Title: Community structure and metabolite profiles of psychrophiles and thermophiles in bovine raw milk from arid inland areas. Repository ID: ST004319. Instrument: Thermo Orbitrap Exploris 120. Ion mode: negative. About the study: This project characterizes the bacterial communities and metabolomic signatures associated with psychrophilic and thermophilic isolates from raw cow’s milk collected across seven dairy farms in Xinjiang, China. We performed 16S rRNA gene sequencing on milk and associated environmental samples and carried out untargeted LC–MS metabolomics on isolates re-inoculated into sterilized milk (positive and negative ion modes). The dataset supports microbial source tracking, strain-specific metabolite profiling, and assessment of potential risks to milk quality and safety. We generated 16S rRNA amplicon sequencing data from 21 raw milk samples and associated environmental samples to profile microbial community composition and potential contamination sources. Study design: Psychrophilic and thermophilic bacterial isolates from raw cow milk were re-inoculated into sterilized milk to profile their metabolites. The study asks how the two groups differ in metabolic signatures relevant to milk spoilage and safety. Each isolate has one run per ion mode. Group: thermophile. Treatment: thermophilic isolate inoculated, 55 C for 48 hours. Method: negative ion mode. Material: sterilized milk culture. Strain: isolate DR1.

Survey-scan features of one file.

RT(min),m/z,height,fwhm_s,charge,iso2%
6.13,675.1125,3.0e4,3,-,-
6.14,571.1117,1.7e5,5,-,-
6.14,653.0708,1.5e5,4,1,-
6.14,698.1602,7.6e4,3,-,-
6.14,573.1082,6.9e4,5,-,-
6.14,753.0992,5.1e4,1,-,-
6.14,161.9361,4.5e4,25,-,-
6.14,605.2973,3.5e4,7,-,-
6.14,483.3299,3.4e4,3,-,-
6.14,144.9276,2.9e4,3,-,-
6.14,768.1529,9.2e4,4,-,-
6.14,136.8633,4.7e4,26,-,-
6.14,100.9614,4.2e4,10,-,-
6.15,936.4462,9.7e4,3,1,47
6.15,671.1417,5.1e4,3,-,-
6.15,256.0728,3.8e4,4,-,-
6.15,299.2602,5.5e4,17,-,-
6.15,623.2590,4.2e4,3,-,-
6.15,267.1973,3.9e4,6,-,-
6.15,634.1481,3.1e4,4,-,-
6.15,704.5266,3.0e4,3,-,-
6.15,707.4896,2.6e4,3,-,-
6.16,607.4240,7.8e4,20,1,-
6.16,393.2687,6.3e4,18,-,-
6.16,597.3154,4.5e4,8,-,-
6.16,774.1823,4.4e4,2,-,-
6.16,613.3908,3.3e4,5,-,-
6.16,698.5963,3.3e4,2,-,-
6.16,959.1857,1.2e5,2,1,-
6.16,550.1125,8.6e4,2,-,-
6.16,538.3172,4.7e4,4,-,-
6.16,473.2435,4.7e4,5,-,-
6.16,684.4278,4.0e4,8,-,-
6.16,954.4117,3.8e4,2,-,-
6.16,717.1605,3.5e4,3,-,-
6.16,605.0479,3.5e4,3,-,-
6.16,309.1724,3.3e4,2,-,-
6.16,522.0670,3.3e4,6,-,-
6.16,118.9332,3.2e4,25,-,-
6.17,743.1670,6.4e4,4,-,-
